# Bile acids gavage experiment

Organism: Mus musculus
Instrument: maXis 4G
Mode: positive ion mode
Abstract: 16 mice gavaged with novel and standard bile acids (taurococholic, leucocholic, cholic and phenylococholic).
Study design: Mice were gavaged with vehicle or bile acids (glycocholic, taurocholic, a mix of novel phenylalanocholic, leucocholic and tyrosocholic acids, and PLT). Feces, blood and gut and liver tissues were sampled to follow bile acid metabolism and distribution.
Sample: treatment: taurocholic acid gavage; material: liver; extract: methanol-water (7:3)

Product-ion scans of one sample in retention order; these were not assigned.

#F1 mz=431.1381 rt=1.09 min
[137.0478, 10000]|[120.0481, 1190]|[138.0528, 1069]|[282.0945, 844]|[260.1428, 587]|[258.0698, 579]|[121.0514, 563]|[332.9725, 522]|[245.0239, 506]|[312.0373, 474]

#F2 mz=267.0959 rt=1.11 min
[137.0483, 10000]|[120.0472, 6890]|[119.0378, 1008]|[92.0555, 923]|[121.0512, 729]|[131.9833, 535]|[110.0403, 431]|[108.0571, 425]|[192.0902, 425]|[109.0742, 413]|[122.0733, 413]|[120.0246, 389]|[121.9842, 352]|[161.0990, 352]

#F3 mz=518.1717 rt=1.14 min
[136.0650, 10000]|[250.0944, 6089]|[137.0535, 4102]|[226.1503, 640]|[323.1511, 640]|[162.0743, 613]|[103.0423, 587]|[201.1124, 578]|[290.1079, 570]|[240.1391, 561]|[119.0421, 544]|[178.0713, 535]|[218.0603, 535]|[207.0137, 526]|[300.0858, 508]|[251.0963, 500]

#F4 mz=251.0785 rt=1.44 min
[136.0640, 10000]|[137.0494, 5132]|[119.0425, 1709]|[148.0639, 887]|[110.0369, 773]|[109.0572, 740]|[143.0872, 732]|[178.1134, 626]|[95.0483, 618]

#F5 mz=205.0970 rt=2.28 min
[118.0684, 10000]|[115.0569, 7266]|[143.0751, 7051]|[117.0615, 6318]|[130.0677, 4976]|[91.0591, 3762]|[142.0672, 3540]|[144.0800, 2759]|[132.0857, 2405]|[116.0628, 2019]|[146.0615, 1831]|[119.0703, 1135]|[140.0519, 620]|[131.0703, 582]|[170.0565, 568]|[159.0918, 474]|[90.0525, 453]|[145.0691, 372]|[141.0548, 363]|[133.0846, 360]|[103.0592, 325]|[89.0433, 316]

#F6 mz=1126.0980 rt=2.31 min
[205.0983, 10000]|[188.0717, 6431]|[922.0147, 1594]|[189.0777, 1188]|[206.0982, 1025]|[923.0025, 466]|[146.0626, 425]

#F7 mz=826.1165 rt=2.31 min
[622.0292, 10000]|[188.0704, 6846]|[205.1015, 2347]|[623.0219, 2316]|[146.0657, 797]|[624.0497, 420]|[489.0669, 415]|[206.0997, 382]|[367.0239, 350]|[527.0508, 334]|[470.1262, 323]|[196.0536, 312]|[622.8005, 307]

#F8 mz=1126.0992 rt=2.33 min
[205.0970, 10000]|[188.0718, 6963]|[206.1010, 1449]|[922.0070, 1410]|[189.0744, 960]|[923.0111, 309]

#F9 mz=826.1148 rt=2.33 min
[622.0317, 10000]|[188.0726, 4866]|[205.0976, 2627]|[623.0211, 1470]|[189.0729, 653]|[621.9401, 469]|[702.7820, 411]|[674.0175, 374]|[365.1333, 342]|[621.8992, 337]|[495.0313, 311]|[514.0328, 305]

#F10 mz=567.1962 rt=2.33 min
[313.1406, 10000]|[314.1411, 1334]|[194.1043, 1207]|[180.0892, 1091]|[331.1478, 1056]|[188.0707, 591]|[332.1497, 500]|[171.0819, 384]|[169.0630, 366]|[315.1425, 363]|[241.1082, 306]

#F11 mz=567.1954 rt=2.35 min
[313.1392, 10000]|[331.1485, 2191]|[314.1440, 1602]|[180.0890, 1478]|[194.1021, 1129]|[188.0704, 498]|[134.0645, 320]|[436.2565, 312]

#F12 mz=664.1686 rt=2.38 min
[437.1507, 10000]|[566.1932, 6924]|[293.0974, 2961]|[567.1967, 2400]|[664.1714, 2167]|[438.1572, 1836]|[177.0331, 1357]|[535.1257, 1151]|[439.1496, 1025]|[548.1815, 957]|[259.1098, 891]|[254.0623, 743]|[568.1964, 703]|[231.0437, 700]|[357.0911, 693]|[184.0970, 682]|[159.0598, 605]|[261.1257, 569]|[503.1602, 531]|[294.0993, 475]|[419.1005, 421]|[335.0847, 387]

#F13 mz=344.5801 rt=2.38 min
[136.0650, 10000]|[159.0627, 1375]|[137.0679, 1267]|[97.0338, 914]|[132.0509, 723]|[184.0979, 657]|[142.0850, 550]|[261.1329, 550]|[116.0767, 484]|[119.0406, 460]|[99.0490, 454]|[84.0916, 448]|[148.0594, 430]|[88.0284, 412]|[128.1220, 412]|[172.0440, 412]|[143.0886, 388]|[130.0588, 377]|[239.1005, 377]|[165.9822, 370]|[181.0594, 370]|[185.1228, 370]

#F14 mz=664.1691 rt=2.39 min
[437.1510, 10000]|[566.1932, 9478]|[293.0980, 3652]|[567.1962, 2480]|[438.1536, 2155]|[664.1713, 1863]|[177.0337, 1736]|[568.1932, 1315]|[535.1273, 1305]|[259.1094, 1043]|[439.1469, 1025]|[548.1830, 1024]|[491.1612, 942]|[231.0440, 939]|[261.1258, 784]|[184.0976, 679]|[254.0619, 661]|[288.0635, 535]|[589.1386, 516]|[325.0973, 497]|[335.0830, 490]|[357.0872, 484]

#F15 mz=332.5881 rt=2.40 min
[261.1264, 10000]|[130.0522, 7065]|[292.0904, 4763]|[177.0349, 4456]|[184.0978, 3665]|[142.0896, 3391]|[291.0830, 2571]|[84.0497, 1913]|[159.0567, 1686]|[142.0520, 1605]|[213.1249, 1399]|[157.1111, 1326]|[160.0072, 1322]|[243.0484, 1188]|[131.0500, 1148]|[259.1100, 1138]|[157.0442, 1075]|[293.0950, 971]|[213.0799, 895]|[231.0412, 851]|[227.1412, 841]|[260.1145, 801]

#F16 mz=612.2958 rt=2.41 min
[260.1252, 10000]|[612.2955, 4731]|[155.0843, 3928]|[353.1822, 2776]|[171.1157, 1708]|[256.1211, 1511]|[343.1584, 1434]|[335.1694, 1315]|[199.1078, 1298]|[238.1196, 1153]|[325.1895, 1144]|[309.1561, 1110]|[261.1254, 1008]|[185.0955, 811]|[515.2532, 794]|[136.0699, 751]|[230.1090, 743]|[152.0627, 692]|[133.0589, 666]|[497.2731, 640]|[190.0741, 632]|[371.1725, 632]

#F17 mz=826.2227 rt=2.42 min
[535.1310, 10000]|[503.1619, 8530]|[437.1552, 5137]|[772.1962, 4937]|[808.2094, 4648]|[274.0931, 3843]|[622.0276, 3494]|[826.2222, 2910]|[742.1907, 2314]|[238.0728, 2100]|[773.1896, 1871]|[504.1614, 1764]|[357.0868, 1710]|[256.0833, 1704]|[259.1162, 1630]|[505.1531, 1597]|[537.1302, 1415]|[188.0723, 1361]|[536.1349, 1348]|[744.1744, 1315]|[790.2060, 1307]|[601.1432, 1301]

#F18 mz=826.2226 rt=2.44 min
[535.1291, 10000]|[503.1617, 9512]|[622.0283, 5107]|[772.1935, 4395]|[504.1635, 3860]|[437.1525, 3748]|[808.2151, 3486]|[274.0926, 3440]|[238.0719, 2864]|[357.0849, 2786]|[826.2317, 2720]|[256.0794, 2499]|[188.0754, 2347]|[259.1124, 2236]|[742.1871, 2191]|[537.1301, 1981]|[505.1615, 1884]|[536.1298, 1733]|[630.2231, 1655]|[773.1805, 1564]|[664.1653, 1412]|[438.1526, 1321]

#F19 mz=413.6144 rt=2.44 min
[208.0605, 10000]|[293.0984, 4485]|[175.1213, 4209]|[261.1280, 4119]|[334.1274, 3110]|[130.0517, 3020]|[291.0856, 2576]|[136.0648, 2379]|[129.1042, 2249]|[335.0912, 2235]|[86.1032, 2209]|[97.0346, 2170]|[177.0367, 2170]|[243.0398, 2157]|[292.0898, 2013]|[127.0401, 1816]|[259.1130, 1765]|[260.1144, 1608]|[201.1232, 1543]|[209.0064, 1451]|[142.0531, 1438]|[399.2397, 1399]

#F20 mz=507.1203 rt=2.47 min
[136.0653, 10000]|[185.0956, 1945]|[129.1061, 1892]|[440.1845, 1892]|[348.0750, 1503]|[97.0347, 1070]|[102.0567, 893]|[179.0471, 814]|[127.0392, 681]|[255.0579, 637]|[137.0704, 628]|[319.9770, 628]|[340.0658, 619]|[441.1908, 619]|[505.2663, 619]|[188.0554, 601]|[394.1255, 601]|[130.0692, 592]|[302.1311, 583]|[413.1693, 575]|[428.2137, 575]|[84.0859, 566]

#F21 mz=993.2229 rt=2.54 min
[566.1982, 10000]|[993.2188, 8452]|[464.1257, 6719]|[567.1953, 2822]|[646.1580, 2673]|[348.0702, 2137]|[568.1911, 1926]|[437.1510, 1830]|[864.1858, 1759]|[465.1401, 1565]|[250.0968, 1301]|[341.0918, 1205]|[517.1138, 1205]|[159.0631, 1117]|[335.0816, 1021]|[428.0333, 906]|[865.1805, 906]|[566.1307, 880]|[419.1028, 853]|[357.0930, 827]|[647.1743, 774]|[647.1288, 695]

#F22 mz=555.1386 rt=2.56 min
[248.0577, 10000]|[231.0403, 3027]|[153.0344, 1848]|[233.0605, 1783]|[179.0508, 1204]|[136.0628, 1082]|[426.1051, 1075]|[168.0991, 979]|[308.0873, 979]|[249.0618, 972]|[250.0468, 940]|[480.1102, 773]|[167.0983, 766]|[120.0477, 721]|[205.1004, 708]|[203.0471, 676]|[370.0725, 670]|[129.1144, 586]|[145.0600, 547]|[140.0770, 534]|[250.0765, 496]|[390.0737, 483]

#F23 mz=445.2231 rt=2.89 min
[178.0731, 10000]|[129.1096, 1141]|[297.1084, 1097]|[195.0768, 1046]|[102.0588, 1017]|[120.0408, 1010]|[112.0925, 1002]|[183.1179, 936]|[174.0631, 892]|[130.0508, 681]|[342.1675, 681]|[226.1577, 666]|[127.0434, 637]|[130.1090, 629]|[347.1588, 629]|[171.1156, 622]|[179.0724, 622]|[178.0467, 615]|[230.1322, 607]|[145.0486, 563]|[221.0258, 534]|[330.1490, 527]

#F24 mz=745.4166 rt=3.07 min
[745.4234, 10000]|[253.1651, 1697]|[481.2749, 992]|[248.1289, 914]|[211.1028, 770]|[213.0907, 744]|[486.2582, 724]|[382.1974, 679]|[259.0943, 646]|[387.1859, 633]|[440.2554, 555]|[254.1729, 548]|[383.2090, 542]|[604.3035, 535]|[136.0660, 516]|[281.1092, 503]|[170.0261, 496]|[399.2235, 496]|[673.3503, 483]|[292.1513, 476]|[314.0460, 476]|[528.3215, 464]

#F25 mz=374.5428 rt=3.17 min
[243.0878, 10000]|[129.1058, 1368]|[216.0761, 820]|[84.0833, 584]|[207.1090, 559]|[333.1537, 520]|[147.1144, 510]|[84.0492, 505]|[211.1489, 486]|[208.1100, 481]|[244.0963, 481]|[112.0927, 437]|[142.0621, 422]|[117.0580, 412]|[369.2834, 412]|[172.0867, 407]|[272.1120, 402]|[178.1008, 392]|[205.0978, 368]|[271.0980, 368]|[244.0729, 363]|[153.0923, 358]

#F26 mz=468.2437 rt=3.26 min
[331.1607, 10000]|[226.1201, 5762]|[129.1056, 4866]|[185.0919, 3325]|[314.1331, 2764]|[373.2205, 2186]|[84.0878, 2169]|[120.0830, 2169]|[196.0637, 1818]|[433.2133, 1675]|[226.1535, 1599]|[332.1604, 1490]|[459.2540, 1490]|[86.1010, 1432]|[229.1218, 1382]|[209.0876, 1323]|[195.0734, 1282]|[244.1218, 1265]|[106.0547, 1172]|[87.0616, 1105]|[217.0836, 1055]|[267.1040, 1013]

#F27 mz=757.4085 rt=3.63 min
[284.1591, 10000]|[383.2283, 6450]|[496.3187, 2029]|[384.2311, 1986]|[256.1641, 1969]|[285.1617, 1963]|[215.1386, 1781]|[243.1305, 1636]|[375.1792, 1556]|[185.0898, 1296]|[227.0648, 1060]|[213.1214, 993]|[245.0766, 733]|[129.1066, 727]|[262.1076, 690]|[120.0519, 684]|[136.0608, 673]|[187.0684, 673]|[240.1267, 624]|[300.1718, 624]|[474.2596, 606]|[198.1204, 594]

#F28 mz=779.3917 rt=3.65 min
[779.3928, 10000]|[187.1088, 1238]|[197.1344, 988]|[300.1376, 828]|[497.3184, 820]|[185.1006, 787]|[385.2315, 745]|[776.3921, 703]|[758.8102, 652]|[583.2030, 645]|[758.4147, 645]|[126.0519, 536]|[226.1247, 519]|[384.2355, 519]|[186.0787, 494]|[694.1741, 477]

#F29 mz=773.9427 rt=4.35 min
[480.2766, 10000]|[481.2779, 3223]|[498.2843, 2050]|[462.2672, 1262]|[463.2739, 1036]|[516.3013, 865]|[482.2752, 774]|[499.2915, 715]|[355.2628, 496]|[517.2986, 456]|[126.0262, 398]|[500.2924, 342]|[337.2479, 314]

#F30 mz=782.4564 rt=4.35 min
[480.2750, 10000]|[481.2765, 3196]|[498.2816, 3052]|[516.2984, 2900]|[538.2787, 2341]|[533.3268, 1401]|[482.2811, 1294]|[517.2958, 1037]|[462.2631, 983]|[463.2716, 941]|[499.2841, 692]|[539.2814, 421]|[496.2784, 340]|[337.2513, 324]|[540.2773, 308]|[355.2684, 303]

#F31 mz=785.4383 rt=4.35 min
[480.2758, 10000]|[538.2776, 3728]|[481.2775, 3408]|[516.2980, 2617]|[498.2859, 2573]|[462.2693, 1981]|[482.2805, 1741]|[463.2666, 1261]|[539.2840, 1069]|[499.2960, 1037]|[517.3018, 726]|[540.2887, 653]|[533.3099, 551]|[518.3062, 541]|[464.2595, 518]|[534.3335, 426]|[535.3271, 416]|[129.0699, 378]|[536.2544, 333]|[521.2680, 320]|[355.2647, 307]

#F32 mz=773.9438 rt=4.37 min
[480.2750, 10000]|[462.2668, 2400]|[481.2817, 2285]|[498.2868, 2142]|[482.2722, 1107]|[463.2684, 902]|[499.2787, 662]|[516.2933, 609]|[126.0269, 588]|[514.2869, 506]|[483.2685, 453]|[496.2726, 432]|[355.2574, 363]|[517.2942, 326]

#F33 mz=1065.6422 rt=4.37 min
[480.2741, 10000]|[538.2794, 7690]|[498.2852, 5000]|[481.2874, 4841]|[516.2985, 3118]|[1031.6003, 2693]|[1032.6060, 1917]|[462.2650, 1783]|[514.2872, 1750]|[1033.5851, 1642]|[533.3274, 1609]|[499.2950, 1542]|[539.2874, 1516]|[536.2692, 1466]|[540.3026, 1067]|[463.2683, 1058]|[496.2571, 1008]|[355.2544, 1000]|[464.2553, 983]|[560.2551, 983]|[517.3081, 958]|[520.2609, 900]

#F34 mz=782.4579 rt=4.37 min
[480.2772, 10000]|[481.2805, 3887]|[498.2893, 3037]|[538.2800, 2469]|[516.2980, 2344]|[462.2656, 1682]|[482.2739, 1641]|[539.2814, 1351]|[499.2937, 1141]|[478.2624, 853]|[463.2686, 848]|[126.0270, 844]|[534.3254, 797]|[496.2618, 704]|[520.2661, 634]|[533.3318, 620]|[536.2597, 601]|[337.2472, 587]|[514.2888, 564]|[355.2601, 559]|[338.2505, 489]|[517.3074, 489]

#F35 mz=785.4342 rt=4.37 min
[480.2793, 10000]|[481.2794, 4729]|[538.2768, 4478]|[498.2912, 3313]|[539.2817, 2010]|[499.2932, 1870]|[462.2665, 1566]|[516.3036, 1520]|[482.2800, 1385]|[533.3435, 947]|[514.2820, 853]|[515.2897, 836]|[355.2649, 812]|[126.0256, 801]|[337.2484, 731]|[450.2609, 713]|[496.2740, 690]|[463.2673, 678]|[517.2976, 590]|[518.2992, 491]|[536.2637, 473]|[299.6866, 468]

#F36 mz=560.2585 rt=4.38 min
[560.2615, 10000]|[558.2441, 1047]|[185.1353, 556]|[162.0311, 540]|[536.2441, 540]|[136.1155, 491]|[126.0248, 481]|[282.1878, 421]|[337.2503, 421]|[537.2382, 410]|[518.2249, 399]|[524.2317, 383]|[494.2465, 378]|[504.2445, 373]|[98.0610, 362]|[199.1500, 362]|[275.0192, 356]|[378.2679, 351]|[306.1555, 340]|[150.0617, 335]|[208.0646, 329]|[214.0768, 324]

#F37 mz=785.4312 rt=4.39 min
[480.2758, 10000]|[538.2797, 4258]|[498.2924, 3433]|[481.2828, 2927]|[539.2921, 1697]|[499.2928, 1621]|[462.2749, 1567]|[516.2882, 1322]|[514.2712, 765]|[463.2758, 742]|[540.2736, 711]|[126.0232, 688]|[518.2861, 673]|[534.3362, 665]|[271.1478, 657]|[517.2920, 650]|[538.2266, 627]|[269.1241, 596]|[407.1977, 558]|[482.2873, 551]|[484.2837, 551]|[497.2700, 543]

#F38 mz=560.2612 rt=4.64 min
[560.2599, 10000]|[558.3420, 3030]|[398.2349, 1449]|[285.1844, 999]|[558.2434, 975]|[540.3330, 776]|[286.1858, 696]|[337.2581, 645]|[399.2376, 542]|[136.0623, 479]|[370.1823, 479]|[428.2722, 462]|[536.2368, 462]|[337.2264, 451]|[427.2809, 445]|[506.2305, 445]|[287.1951, 399]|[319.2408, 399]|[129.0672, 394]|[176.0745, 371]|[330.0989, 365]|[491.1686, 365]

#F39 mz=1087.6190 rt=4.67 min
[538.2786, 10000]|[462.2667, 5420]|[539.2838, 4170]|[463.2674, 3970]|[1053.5814, 3481]|[498.2867, 3069]|[1054.5839, 2654]|[1032.5933, 2440]|[517.3037, 2279]|[560.2604, 2213]|[516.3058, 2065]|[480.2687, 2019]|[337.2509, 1792]|[1069.5442, 1765]|[1075.5671, 1765]|[319.2352, 1652]|[534.3358, 1531]|[1055.5869, 1458]|[533.3250, 1290]|[1033.6090, 1177]|[499.2849, 1089]|[535.3272, 1063]

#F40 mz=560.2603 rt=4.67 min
[560.2606, 10000]|[558.3394, 1924]|[285.1848, 1072]|[462.2547, 972]|[398.2239, 877]|[558.2260, 870]|[555.2468, 801]|[337.2486, 700]|[504.2599, 681]|[148.0056, 662]|[557.2469, 555]|[399.2363, 517]|[120.0808, 486]|[161.1389, 486]|[506.2304, 486]|[445.3100, 461]|[155.0939, 448]|[209.1388, 429]|[338.2557, 429]|[199.1497, 416]|[184.0655, 410]|[225.1596, 410]

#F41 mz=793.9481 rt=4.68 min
[462.2641, 10000]|[538.2793, 6924]|[516.2964, 6382]|[498.2905, 5410]|[480.2784, 5332]|[539.2841, 4624]|[534.3264, 2795]|[517.2985, 2778]|[464.2800, 2217]|[463.2659, 1946]|[499.2904, 1131]|[337.2538, 1113]|[516.2491, 1095]|[520.2746, 1077]|[482.2707, 969]|[554.2568, 914]|[533.3322, 887]|[481.2753, 878]|[540.2939, 860]|[560.2487, 733]|[761.3766, 660]|[496.2714, 643]

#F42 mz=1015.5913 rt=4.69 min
[462.2680, 10000]|[480.2758, 8975]|[498.2835, 4670]|[463.2679, 3472]|[516.3008, 2900]|[481.2792, 2278]|[464.2770, 1631]|[499.2838, 1444]|[337.2476, 961]|[482.2780, 751]|[500.2846, 740]|[1015.5942, 693]|[465.2905, 670]|[228.0983, 623]|[517.2926, 547]|[338.2480, 542]|[98.0590, 419]|[199.1333, 402]|[319.2434, 402]|[483.2692, 402]|[138.0551, 396]|[141.0681, 390]

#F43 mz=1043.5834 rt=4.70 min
[1031.5876, 10000]|[498.2877, 5234]|[516.2940, 5098]|[533.3268, 3584]|[1032.5834, 3301]|[538.2824, 3237]|[462.2633, 2920]|[480.2757, 2808]|[1033.5894, 2451]|[481.2809, 1512]|[1034.5811, 1465]|[517.3020, 1246]|[534.3301, 1238]|[463.2604, 1133]|[337.2514, 995]|[539.2764, 842]|[114.0607, 712]|[922.0281, 688]|[499.2881, 631]|[540.2756, 623]|[159.0685, 574]|[204.0841, 510]

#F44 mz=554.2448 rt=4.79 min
[554.2464, 10000]|[148.0062, 3591]|[484.2496, 3369]|[413.2724, 2100]|[502.2559, 2087]|[538.2792, 1802]|[520.2636, 1644]|[536.2340, 1564]|[395.2556, 1108]|[539.2851, 762]|[485.2490, 657]|[414.2650, 633]|[521.2624, 528]|[537.2361, 516]|[551.1978, 480]|[503.2564, 464]|[396.2559, 379]|[295.2074, 334]|[377.2490, 331]|[338.2722, 323]|[255.1778, 318]|[518.2213, 318]

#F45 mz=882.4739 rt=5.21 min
[120.0837, 10000]|[86.1017, 5820]|[486.2010, 3843]|[159.0937, 3833]|[136.0811, 2898]|[301.1099, 2316]|[235.1103, 2053]|[462.2636, 1962]|[502.2696, 1835]|[464.2903, 1780]|[160.0938, 1761]|[215.1371, 1716]|[487.2014, 1663]|[278.1096, 1581]|[300.1532, 1481]|[421.1683, 1444]|[601.2565, 1344]|[211.1456, 1226]|[229.1168, 1217]|[314.2096, 1181]|[464.1793, 1181]|[334.1437, 1172]

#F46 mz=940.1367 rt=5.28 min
[120.0849, 10000]|[86.1005, 5996]|[136.0792, 5679]|[464.2830, 4902]|[159.0959, 4583]|[787.0518, 3855]|[301.1127, 3323]|[544.2672, 2900]|[244.0936, 2720]|[656.0490, 2681]|[786.8486, 2534]|[522.2827, 2377]|[600.2419, 2236]|[258.0910, 2150]|[486.2062, 2150]|[780.9346, 2111]|[101.0774, 2032]|[462.2630, 1899]|[421.1690, 1846]|[235.1107, 1837]|[84.0505, 1759]|[465.2888, 1736]

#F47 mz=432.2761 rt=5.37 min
[432.2709, 10000]|[186.1047, 3696]|[119.0773, 3647]|[136.0679, 3153]|[272.1787, 3153]|[218.0548, 3006]|[262.1183, 3006]|[191.1823, 2857]

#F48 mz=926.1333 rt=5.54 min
[922.0112, 10000]|[923.0204, 5654]|[924.0084, 1500]|[86.0987, 630]|[136.0805, 592]|[833.8702, 462]|[135.0019, 457]|[527.2722, 446]|[159.0917, 381]|[216.1064, 381]|[160.1042, 375]|[199.0710, 375]|[428.2737, 375]|[676.3469, 375]|[821.4286, 375]|[204.0869, 370]|[213.1239, 370]|[397.2079, 364]|[839.4207, 364]|[279.0917, 359]|[382.2161, 359]|[865.0508, 359]

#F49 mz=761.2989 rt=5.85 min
[184.0744, 10000]|[299.1411, 2937]|[475.1702, 1350]|[185.0803, 1068]|[110.0731, 793]|[119.0577, 732]|[199.0714, 709]|[228.1064, 687]|[123.0751, 603]|[155.0929, 603]|[327.0800, 603]|[261.1585, 549]|[492.2907, 549]|[121.0883, 534]|[288.0767, 534]|[507.2589, 534]|[159.0932, 526]|[285.1465, 526]|[183.1467, 519]|[201.1176, 511]|[84.0883, 504]|[102.0586, 488]

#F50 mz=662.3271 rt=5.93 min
[359.2550, 10000]|[188.0915, 7026]|[152.0717, 3921]|[360.2599, 3704]|[122.0621, 2354]|[578.2788, 2189]|[220.0394, 1832]|[170.0802, 1641]|[294.0717, 1580]|[129.0558, 1531]|[206.1000, 1476]|[560.2748, 1284]|[579.2844, 1234]|[140.0685, 999]|[124.0814, 982]|[201.1649, 883]|[135.0041, 850]|[337.2713, 779]|[95.0868, 740]|[561.2825, 652]|[81.0743, 642]|[102.0605, 626]

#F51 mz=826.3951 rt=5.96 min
[361.2733, 10000]|[220.0357, 3140]|[362.2801, 2421]|[580.3124, 1617]|[152.0748, 1477]|[120.0757, 1449]|[250.0452, 1038]|[136.0849, 1028]|[201.1276, 850]|[159.0878, 813]|[239.1252, 804]|[132.9947, 748]|[260.1104, 729]|[213.0775, 720]|[343.1752, 720]|[581.3173, 701]|[807.4398, 682]|[826.3922, 682]|[286.0372, 654]|[284.1658, 626]|[509.3139, 626]|[634.2883, 626]

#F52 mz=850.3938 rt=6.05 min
[437.1910, 10000]|[604.3066, 5264]|[385.2701, 4246]|[438.1992, 2357]|[605.3044, 2345]|[152.0717, 1753]|[634.3073, 1431]|[120.0851, 1094]|[586.2894, 870]|[220.0379, 742]|[140.0723, 684]|[652.3118, 668]|[850.4022, 598]|[386.2796, 570]|[653.3394, 521]|[606.3074, 512]|[814.3669, 478]|[505.2278, 475]|[564.3029, 463]|[848.3851, 460]|[170.0845, 441]|[526.2949, 408]

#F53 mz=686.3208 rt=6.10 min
[385.2714, 10000]|[326.0613, 4006]|[220.0379, 2729]|[386.2757, 2013]|[290.0399, 1455]|[206.0196, 1328]|[481.2358, 1129]|[188.0908, 1076]|[327.0658, 952]|[686.3287, 894]|[308.0487, 729]|[268.0553, 642]|[119.0887, 574]|[286.0689, 555]|[131.0897, 552]|[330.0383, 521]|[206.0989, 490]|[184.0745, 443]|[387.2739, 440]|[79.0611, 329]|[157.0993, 326]|[524.2722, 307]

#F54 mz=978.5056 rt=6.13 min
[564.3023, 10000]|[565.3144, 2812]|[104.1116, 2385]|[505.2214, 1790]|[518.3270, 1449]|[86.1003, 1247]|[566.3096, 976]|[361.2733, 906]|[540.2933, 837]|[120.0831, 775]|[448.1761, 666]|[184.0713, 635]|[267.2054, 635]|[297.1474, 589]|[507.2256, 573]|[147.0741, 565]|[105.1161, 550]|[863.7709, 527]|[357.1631, 519]|[253.1145, 511]|[200.1403, 504]|[340.1926, 504]

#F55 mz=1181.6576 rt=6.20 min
[494.3219, 10000]|[516.3029, 3816]|[495.3254, 3604]|[517.3087, 1359]|[496.3271, 651]|[518.3168, 551]|[104.1129, 488]|[184.0757, 420]

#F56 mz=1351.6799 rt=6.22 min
[688.3434, 10000]|[664.3482, 6948]|[686.3275, 3958]|[689.3466, 3652]|[665.3453, 2532]|[646.3414, 1168]|[580.2941, 1125]|[710.3257, 1125]|[516.3052, 966]|[628.3254, 838]|[690.3456, 777]|[662.3411, 771]|[152.0724, 685]|[732.3176, 685]|[604.3006, 673]|[581.3163, 660]|[274.0870, 648]|[666.3577, 648]|[652.3112, 636]|[566.3295, 605]|[671.3146, 575]|[104.1090, 569]

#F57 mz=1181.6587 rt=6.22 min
[494.3236, 10000]|[495.3237, 3379]|[516.3056, 2927]|[518.3245, 804]|[517.3098, 667]|[688.3594, 611]|[664.3492, 550]|[184.0760, 483]|[519.3171, 443]|[581.3403, 377]|[258.1171, 371]|[457.2388, 371]|[300.1488, 346]|[665.3489, 346]|[996.0995, 336]|[486.1809, 331]|[494.2464, 316]|[732.3102, 310]|[739.4531, 305]

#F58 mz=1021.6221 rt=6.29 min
[520.3366, 10000]|[184.0738, 7876]|[521.3389, 3103]|[542.3159, 686]|[185.0774, 612]|[522.3398, 524]

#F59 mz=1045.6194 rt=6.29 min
[520.3369, 10000]|[184.0737, 6777]|[521.3397, 3882]|[542.3205, 1792]|[544.3347, 1205]|[522.3424, 779]|[543.3234, 612]|[545.3389, 530]|[185.0771, 506]|[1041.6790, 468]|[361.2685, 358]

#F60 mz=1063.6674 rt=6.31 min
[184.0742, 10000]|[520.3365, 7646]|[544.3365, 6230]|[1063.6704, 2751]|[542.3179, 2487]|[521.3394, 1991]|[545.3384, 1693]|[185.0768, 787]|[543.3221, 660]|[546.3405, 511]|[568.3379, 503]|[522.3465, 437]|[566.3180, 402]|[1061.6473, 383]
